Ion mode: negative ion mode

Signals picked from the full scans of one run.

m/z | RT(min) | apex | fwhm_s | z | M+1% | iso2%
274.861 | 17.94 | 2.7e1 | 7 | - | - | -
122.970 | 17.94 | 2.3e1 | 9 | - | - | -
742.555 | 17.94 | 2.0e1 | 7 | - | - | -
584.628 | 17.94 | 1.9e1 | 12 | - | - | -
146.938 | 17.96 | 1.2e2 | 10 | - | - | -
102.950 | 17.96 | 8.7e1 | 17 | - | - | -
218.869 | 17.96 | 4.9e1 | 8 | - | - | -
642.639 | 17.96 | 4.8e1 | 9 | - | - | -
469.776 | 17.96 | 4.3e1 | 15 | - | - | -
395.780 | 17.96 | 4.2e1 | 15 | - | - | -
173.871 | 17.96 | 3.8e1 | 13 | - | - | -
391.786 | 17.96 | 3.4e1 | 6 | - | - | -
524.690 | 17.96 | 3.3e1 | 13 | - | - | -
480.722 | 17.96 | 2.1e1 | 7 | - | - | -
693.582 | 17.96 | 2.0e1 | 6 | - | - | -
352.853 | 17.97 | 1.4e2 | 11 | - | - | -
190.929 | 17.97 | 7.4e1 | 13 | - | - | -
336.860 | 17.97 | 4.9e1 | 12 | - | - | -
262.858 | 17.97 | 4.5e1 | 13 | - | - | -
537.716 | 17.97 | 3.8e1 | 11 | - | - | -
235.928 | 17.97 | 2.4e1 | 16 | - | - | -
874.478 | 17.97 | 1.9e1 | 7 | - | - | -
658.629 | 17.99 | 4.2e1 | 11 | - | - | -
144.895 | 18.01 | 3.7e1 | 7 | - | - | -
728.540 | 18.01 | 2.9e1 | 8 | - | - | -
615.710 | 18.01 | 2.5e1 | 6 | - | - | -
214.829 | 18.01 | 2.4e1 | 11 | - | - | -
408.721 | 18.01 | 2.4e1 | 8 | - | - | -
672.572 | 18.01 | 2.2e1 | 6 | - | - | -
456.757 | 18.01 | 1.9e1 | 8 | - | - | -
424.762 | 18.04 | 6.5e1 | 6 | - | - | -
301.787 | 18.04 | 4.1e1 | 17 | - | - | -
140.901 | 18.04 | 2.8e1 | 35 | - | - | -
335.767 | 18.04 | 2.8e1 | 10 | - | - | -
426.749 | 18.04 | 2.4e1 | 12 | - | - | -
332.756 | 18.04 | 2.0e1 | 8 | - | - | -
490.659 | 18.04 | 1.9e1 | 7 | - | - | -
422.750 | 18.06 | 4.8e1 | 13 | - | - | -
522.625 | 18.06 | 3.3e1 | 7 | - | - | -
148.904 | 18.06 | 2.6e1 | 12 | - | - | -
607.584 | 18.06 | 2.0e1 | 7 | - | - | -
158.893 | 18.07 | 5.8e1 | 48 | - | - | -
146.899 | 18.07 | 5.2e1 | 9 | - | - | -
305.781 | 18.07 | 5.0e1 | 9 | - | - | -
566.630 | 18.07 | 3.9e1 | 9 | - | - | -
215.825 | 18.07 | 2.8e1 | 11 | - | - | -
405.716 | 18.07 | 2.5e1 | 7 | - | - | -
187.892 | 18.07 | 2.0e1 | 9 | - | - | -
603.583 | 18.07 | 1.9e1 | 11 | - | - | -
685.627 | 18.07 | 1.9e1 | 8 | - | - | -
448.673 | 18.09 | 3.6e1 | 6 | - | - | -
310.783 | 18.09 | 3.3e1 | 13 | - | - | -
402.708 | 18.09 | 2.5e1 | 11 | - | - | -
356.724 | 18.09 | 2.0e1 | 15 | - | - | -
304.788 | 18.11 | 7.7e1 | 21 | - | - | -
449.680 | 18.11 | 3.7e1 | 10 | - | - | -
452.699 | 18.11 | 3.4e1 | 5 | - | - | -
249.811 | 18.11 | 3.4e1 | 7 | - | - | -
300.788 | 18.11 | 2.5e1 | 8 | - | - | -
361.715 | 18.13 | 3.5e1 | 26 | - | - | -
217.861 | 18.13 | 3.5e1 | 8 | - | - | -
358.724 | 18.13 | 3.5e1 | 17 | - | - | -
671.567 | 18.13 | 2.8e1 | 9 | - | - | -
159.895 | 18.14 | 8.3e1 | 54 | - | - | -
156.895 | 18.14 | 6.9e1 | 56 | - | - | -
519.614 | 18.14 | 3.4e1 | 5 | - | - | -
143.900 | 18.14 | 3.1e1 | 31 | - | - | -
406.702 | 18.14 | 2.0e1 | 7 | - | - | -
161.894 | 18.16 | 6.9e1 | 51 | - | - | -
306.789 | 18.16 | 6.5e1 | 19 | - | - | -
305.788 | 18.16 | 6.0e1 | 22 | - | - | -
308.784 | 18.16 | 5.9e1 | 18 | - | - | -
474.653 | 18.16 | 2.0e1 | 11 | - | - | -
299.790 | 18.18 | 2.3e1 | 32 | - | - | -
216.831 | 18.19 | 3.0e1 | 15 | - | - | -
296.793 | 18.19 | 2.0e1 | 5 | - | - | -
144.899 | 18.21 | 3.3e1 | 10 | - | - | -
305.783 | 18.23 | 5.6e1 | 8 | - | - | -
363.722 | 18.23 | 2.9e1 | 8 | - | - | -
332.762 | 18.23 | 2.1e1 | 8 | - | - | -
522.618 | 18.24 | 2.8e1 | 5 | - | - | -
219.831 | 18.24 | 1.9e1 | 6 | - | - | -
302.788 | 18.26 | 5.2e1 | 13 | - | - | -
146.899 | 18.26 | 3.8e1 | 24 | - | - | -
298.788 | 18.26 | 2.2e1 | 6 | - | - | -
364.720 | 18.26 | 2.2e1 | 9 | - | - | -
452.681 | 18.26 | 1.9e1 | 6 | - | - | -
250.944 | 18.35 | 3.4e1 | 16 | - | - | -
144.898 | 18.36 | 2.3e1 | 7 | - | - | -
218.828 | 18.40 | 2.1e1 | 9 | - | - | -
303.789 | 18.41 | 3.0e1 | 26 | - | - | -
450.673 | 18.43 | 2.1e1 | 10 | - | - | -
247.940 | 18.45 | 2.0e1 | 8 | - | - | -
300.789 | 18.48 | 2.3e1 | 28 | - | - | -
361.726 | 18.50 | 2.7e1 | 8 | - | - | -
304.787 | 18.52 | 5.9e1 | 32 | - | - | -
302.786 | 18.52 | 4.8e1 | 27 | - | - | -
146.939 | 18.57 | 1.9e1 | 7 | - | - | -
246.937 | 18.60 | 3.5e1 | 22 | - | - | -
144.900 | 18.62 | 1.9e1 | 10 | - | - | -
142.900 | 18.69 | 2.0e1 | 11 | - | - | -
305.785 | 18.84 | 3.1e1 | 6 | - | - | -
250.943 | 18.86 | 4.5e1 | 13 | - | - | -
360.716 | 18.86 | 2.0e1 | 4 | - | - | -
246.941 | 18.89 | 3.5e1 | 18 | - | - | -
144.896 | 18.92 | 1.9e1 | 9 | - | - | -
300.786 | 18.96 | 2.5e1 | 7 | - | - | -
303.787 | 18.96 | 2.3e1 | 11 | - | - | -
302.785 | 18.98 | 3.7e1 | 27 | - | - | -
304.791 | 19.06 | 3.5e1 | 17 | - | - | -
247.941 | 19.08 | 2.5e1 | 14 | - | - | -
246.938 | 19.16 | 3.1e1 | 6 | - | - | -
310.787 | 19.21 | 2.0e1 | 11 | - | - | -
248.941 | 19.23 | 4.7e1 | 64 | - | - | -
301.787 | 19.28 | 2.0e1 | 9 | - | - | -
300.788 | 19.28 | 1.9e1 | 6 | - | - | -
305.790 | 19.32 | 2.3e1 | 6 | - | - | -
303.789 | 19.43 | 2.6e1 | 15 | - | - | -
